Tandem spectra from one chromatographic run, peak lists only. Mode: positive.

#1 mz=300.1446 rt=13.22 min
- HIGH (> 50 %): 282.2915
- MID (10–50 %): 273.2931; 283.0749
- LOW (≤ 10 %): 169.1709; 172.0574; 197.0419; 199.1269; 213.1571; 229.1684; 258.1510; 271.2451; 277.1909

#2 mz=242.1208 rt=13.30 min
- HIGH (> 50 %): 225.2074
- MID (10–50 %): 183.1824
- LOW (≤ 10 %): 78.9704; 106.0995; 115.1316; 153.1818; 165.1091; 185.9266; 197.1503; 198.2501; 200.1930; 201.0587; 225.8540

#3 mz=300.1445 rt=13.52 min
- HIGH (> 50 %): 282.3435
- MID (10–50 %): 106.1146; 264.2706; 283.3167
- LOW (≤ 10 %): 133.1766; 196.1513; 198.1589; 226.2443; 238.2545; 240.2503; 241.2639; 254.1996

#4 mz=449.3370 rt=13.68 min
- HIGH (> 50 %): 104.0132; 213.0481; 223.1654; 331.2580; 342.1922; 365.1110; 419.8656

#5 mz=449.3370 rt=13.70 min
- HIGH (> 50 %): 431.4524
- MID (10–50 %): 142.1260; 279.1783; 334.3166; 361.3702; 391.0270; 413.3477; 432.4624; 440.3848; 449.3325
- LOW (≤ 10 %): 143.1024; 151.1512; 195.9804; 203.9041; 208.2439; 239.2289; 255.2610; 275.9878; 290.2330; 309.0863; 315.0410; 331.1711; 333.1113; 348.3087; 362.2251; 387.3364; 389.4347; 393.3831; 395.4567; 403.2570; 407.2415; 408.2808; 413.9990; 422.5075; 433.3727

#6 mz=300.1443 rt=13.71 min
- HIGH (> 50 %): 85.0850; 93.0123; 106.0667; 185.0165; 220.2662; 242.2672; 263.9437
- MID (10–50 %): 86.0816; 178.1825; 199.2047; 212.1217; 212.9966; 239.2952; 255.7722; 268.2260; 271.2367

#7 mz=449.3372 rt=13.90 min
- HIGH (> 50 %): 109.1061; 171.1436; 232.2684; 235.2402; 361.7553

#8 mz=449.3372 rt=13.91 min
- HIGH (> 50 %): 431.4568
- MID (10–50 %): 291.0905; 295.1253; 333.0692; 392.2589; 396.3351; 408.2070; 438.5110; 440.6881
- LOW (≤ 10 %): 86.0410; 95.0907; 100.1065; 142.1749; 149.0108; 177.1909; 197.9405; 251.2070; 257.1738; 278.2402; 289.2994; 290.1768; 306.2600; 313.3010; 331.3264; 334.0073; 362.4248; 364.6619; 365.3089; 369.2243; 375.3375; 389.6837; 395.4334; 411.4093; 414.3358; 421.3841; 446.3409

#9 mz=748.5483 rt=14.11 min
- HIGH (> 50 %): 184.0261; 494.3511; 730.6219
- MID (10–50 %): 476.3648
- LOW (≤ 10 %): 494.9682; 496.2792; 563.6094; 565.5749; 689.6138; 729.7474; 731.6201

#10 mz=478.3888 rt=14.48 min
- HIGH (> 50 %): 391.2773; 433.3025
- LOW (≤ 10 %): 240.2384; 279.3232; 296.2899; 392.1509; 418.4713; 419.3513; 420.7733; 434.3300; 460.4688; 461.4338; 467.7505

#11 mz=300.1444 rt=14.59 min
- HIGH (> 50 %): 282.2613
- MID (10–50 %): 194.1526; 240.1806; 265.2111; 281.1530; 283.1977
- LOW (≤ 10 %): 56.9710; 105.9423; 117.1220; 169.1350; 185.1002; 235.1946; 247.9072; 254.1252; 256.2375; 268.2342; 273.3147

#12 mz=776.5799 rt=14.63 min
- HIGH (> 50 %): 183.9928
- MID (10–50 %): 689.5048; 758.6104
- LOW (≤ 10 %): 185.0192; 591.6921

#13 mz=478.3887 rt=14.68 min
- HIGH (> 50 %): 391.3842; 433.3255
- MID (10–50 %): 460.4994; 461.4169
- LOW (≤ 10 %): 316.3765; 358.2682; 390.7541; 419.4118; 420.4638; 422.4280; 431.9683; 434.5226; 442.3254; 447.5191; 456.3636; 462.2815; 469.4956

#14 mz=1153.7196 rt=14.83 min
- HIGH (> 50 %): 1037.5287
- MID (10–50 %): 551.0866; 751.5205; 783.3312; 790.7863; 791.8083; 797.3403; 800.2560; 803.8496; 817.6848; 818.6550; 820.3594; 821.5567; 841.6930; 864.1730; 870.7421; 874.5970; 884.8515; 897.7549; 911.0092; 922.6872; 924.8461; 933.5771; 1008.6450; 1033.7772; 1066.7057; 1073.7708; 1095.7913; 1096.5302; 1109.1942; 1113.8430; 1115.4651; 1117.5153; 1118.7319
- LOW (≤ 10 %): 589.2344; 835.3641

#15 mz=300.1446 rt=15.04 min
- HIGH (> 50 %): 282.3309
- MID (10–50 %): 226.2783; 273.3070; 283.1373
- LOW (≤ 10 %): 79.0011; 88.1008; 93.0253; 105.0475; 153.0874; 168.1060; 207.2101; 212.1110; 255.2804; 257.2032; 264.2993; 265.2613

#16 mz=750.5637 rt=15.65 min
- HIGH (> 50 %): 496.3931
- MID (10–50 %): 184.0081; 478.3641; 691.5026
- LOW (≤ 10 %): 479.0609; 567.5541; 732.6157

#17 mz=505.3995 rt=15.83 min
- HIGH (> 50 %): 486.8936; 488.4560
- MID (10–50 %): 221.1773; 249.2417; 265.1027; 301.3195; 375.1156; 401.4614; 408.3650; 417.9993; 431.4536; 489.4229; 497.1147
- LOW (≤ 10 %): 187.0637; 233.0802; 269.0439; 281.1368; 349.1969

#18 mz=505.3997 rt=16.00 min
- HIGH (> 50 %): 407.3190; 487.3993; 488.3515
- MID (10–50 %): 130.9941; 236.9106; 309.2780; 320.3257; 351.7928; 372.2414; 373.3964; 377.4199; 400.3708; 428.4682; 446.3739; 477.3727; 478.3546; 489.1430; 496.5035; 497.1895
- LOW (≤ 10 %): 223.1814; 225.2640; 266.2093; 348.4111; 419.6630; 453.4537; 460.3677

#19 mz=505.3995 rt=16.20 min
- HIGH (> 50 %): 487.2728; 488.4158
- MID (10–50 %): 134.1544; 177.0178; 234.0723; 250.7226; 333.2414; 341.3869; 372.4608; 407.2917; 428.9179; 445.3980; 447.1703; 469.4760; 489.4541
- LOW (≤ 10 %): 137.1677; 249.2236; 268.9662; 270.2064; 329.3886; 351.2106; 406.3586; 452.4471; 455.4116; 460.2918; 461.5446; 477.6790; 497.1077

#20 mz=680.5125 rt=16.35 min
- HIGH (> 50 %): 184.0735
- MID (10–50 %): 185.0771; 186.0779
- LOW (≤ 10 %): 125.0000

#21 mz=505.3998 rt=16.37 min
- HIGH (> 50 %): 488.5265
- MID (10–50 %): 141.0119; 169.1917; 225.0149; 227.1966; 269.2288; 282.2532; 352.1804; 372.8633; 445.3369; 461.5255; 486.4207; 487.6775; 497.9544
- LOW (≤ 10 %): 153.1206; 232.2150; 241.2546; 340.3447; 358.3120; 378.7489; 387.4301; 404.3452; 415.3481; 420.5080; 438.0409; 447.5042; 448.3612; 470.6675; 497.0495

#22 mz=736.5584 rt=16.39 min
- HIGH (> 50 %): 595.5376
- MID (10–50 %): 550.5905; 551.5975; 678.6237
- LOW (≤ 10 %): 549.5889; 596.4924

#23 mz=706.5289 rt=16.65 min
- HIGH (> 50 %): 184.0736
- MID (10–50 %): 185.0771; 186.0779
- LOW (≤ 10 %): 124.9999

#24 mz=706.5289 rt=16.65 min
- HIGH (> 50 %): 184.0366
- MID (10–50 %): 185.0293; 186.0360

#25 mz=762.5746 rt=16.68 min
- HIGH (> 50 %): 184.0736; 577.5117
- MID (10–50 %): 337.2750; 476.3115; 576.5010; 621.4861
- LOW (≤ 10 %): 162.0239; 166.9934; 338.0034; 506.9669; 621.3395; 678.7396; 745.4622

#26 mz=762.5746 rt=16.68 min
- HIGH (> 50 %): 577.6086; 704.5754
- MID (10–50 %): 575.5526; 576.6161; 621.5604
- LOW (≤ 10 %): 719.5431

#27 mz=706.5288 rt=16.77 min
- HIGH (> 50 %): 184.0735
- MID (10–50 %): 185.0771; 186.0779
- LOW (≤ 10 %): 125.0000

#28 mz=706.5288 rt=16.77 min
- HIGH (> 50 %): 184.0509
- MID (10–50 %): 185.0394; 186.0427

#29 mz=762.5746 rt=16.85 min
- HIGH (> 50 %): 577.6250; 621.5940; 704.6103
- MID (10–50 %): 575.5991; 576.7133
- LOW (≤ 10 %): 184.0309; 578.4055; 622.2330; 718.9484

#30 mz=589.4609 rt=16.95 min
- HIGH (> 50 %): 339.3815; 531.5447
- MID (10–50 %): 251.2332; 327.3591; 333.3630
- LOW (≤ 10 %): 135.1784; 145.0968; 147.1211; 149.1344; 151.1542; 165.1203; 205.2269; 233.2115; 239.2774; 247.2341; 259.2908; 263.2139; 277.2987; 297.3373; 319.3726; 321.3783; 325.3364; 337.4133; 353.4002; 497.6795; 530.6003; 532.1941; 533.7316

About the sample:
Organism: Homo sapiens
MS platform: LTQ Orbitrap Velos
This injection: material: cultured cells (lipid extract); method: positive ion mode lipidomics, LC-MS/MS; dose: 30 uM; strain: Huh7 cell line; time: 72 h
Title: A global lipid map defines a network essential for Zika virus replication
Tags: lipidomics, Zika virus
